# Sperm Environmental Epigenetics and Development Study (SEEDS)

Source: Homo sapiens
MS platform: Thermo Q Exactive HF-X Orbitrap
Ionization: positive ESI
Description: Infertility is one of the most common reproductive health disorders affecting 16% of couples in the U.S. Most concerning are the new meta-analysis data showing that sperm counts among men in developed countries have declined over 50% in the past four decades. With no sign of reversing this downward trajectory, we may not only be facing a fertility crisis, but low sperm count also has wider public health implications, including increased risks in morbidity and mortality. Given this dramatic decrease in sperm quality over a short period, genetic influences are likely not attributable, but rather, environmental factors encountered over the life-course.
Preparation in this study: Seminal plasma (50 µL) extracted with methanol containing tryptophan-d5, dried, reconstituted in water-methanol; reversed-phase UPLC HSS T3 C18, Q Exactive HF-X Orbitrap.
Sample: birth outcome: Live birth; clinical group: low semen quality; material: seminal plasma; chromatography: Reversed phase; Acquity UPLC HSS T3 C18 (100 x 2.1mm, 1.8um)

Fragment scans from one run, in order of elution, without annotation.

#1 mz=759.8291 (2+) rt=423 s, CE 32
++++, > 50 %: 106.0501,129.1023,686.3070,686.8071,737.8170,759.8383
+++, 20–50 %: 110.0717,147.0766,175.0717,193.0821,462.2975,737.3295,1000.4876,1000.9932

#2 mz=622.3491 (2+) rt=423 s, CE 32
++++, > 50 %: 86.0965,185.1649
+++, 20–50 %: 101.0710,129.1024,213.1595,231.0974,261.1557,332.1929,507.2677,903.4792
++, 5–20 %: 102.0551,147.1129,431.2627,1031.5398

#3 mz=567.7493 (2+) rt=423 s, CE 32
++++, > 50 %: 110.0715,558.7430,567.7522
+++, 20–50 %: 84.0442,84.0807,86.0965,120.0810,136.0757,223.1110,268.1027,535.7242,536.7243,559.2471
++, 5–20 %: 537.2240

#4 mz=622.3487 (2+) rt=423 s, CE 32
++++, > 50 %: 86.0965,185.1650,213.1598
+++, 20–50 %: 101.0711,129.1024,231.0978,261.1558,332.1931,507.2675,903.4810
++, 5–20 %: 147.1130,431.2629,516.2726,1031.5403

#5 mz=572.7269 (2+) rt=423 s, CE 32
++++, > 50 %: 84.0446,86.0966,106.0500,110.0716
+++, 20–50 %: 84.0810,129.1022,499.2026,550.7176,572.7296
++, 5–20 %: 101.0709,102.0548,120.0807,215.1395,499.6974

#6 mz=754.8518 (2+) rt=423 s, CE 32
++++, > 50 %: 754.8561
++, 5–20 %: 690.8238,732.8426,746.3400
+, ≤ 5 %: 110.0714,129.1024,367.1226,624.7941,681.8223,682.3099,691.3191,732.3496,745.8489,746.8266

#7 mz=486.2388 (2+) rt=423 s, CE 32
++++, > 50 %: 70.0652,86.0964,110.0717,120.0809,156.0768,201.1237
+++, 20–50 %: 74.0605,84.0444,84.0806,88.0394,129.1022,486.2422,571.9843,572.3265

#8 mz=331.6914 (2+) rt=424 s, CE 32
++++, > 50 %: 120.0811
+++, 20–50 %: 70.0649,129.1026,350.2303
++, 5–20 %: 72.0806,84.0808,110.0719,147.1136,237.1335,267.1502,350.7259,423.7622,424.2608,474.3092

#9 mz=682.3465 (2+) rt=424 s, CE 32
++++, > 50 %: 110.0716,129.1025,136.0759,682.3421
+++, 20–50 %: 101.0713,102.0554,147.0772,243.1424,244.0928,373.1357,469.1977,666.3217,673.3425,765.3916

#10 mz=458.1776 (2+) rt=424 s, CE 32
++++, > 50 %: 201.1237
+++, 20–50 %: 86.0962,110.0715,687.2381
++, 5–20 %: 88.0396,141.1030,156.1022,202.1261,229.1182,253.0939,368.1209,483.1559,688.2188
+, ≤ 5 %: 183.1129

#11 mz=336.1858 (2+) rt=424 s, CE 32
++++, > 50 %: 136.0765,161.5787,218.8695,229.7668,320.6075
+++, 20–50 %: 79.7393,111.4351,113.4587,131.6028

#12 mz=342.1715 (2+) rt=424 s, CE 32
++++, > 50 %: 86.0961,156.0771,201.1230
+++, 20–50 %: 110.0713,455.2251
++, 5–20 %: 70.0661,86.6191,102.0559,116.0702,137.3179,199.1804,229.1187,269.1628,302.8084
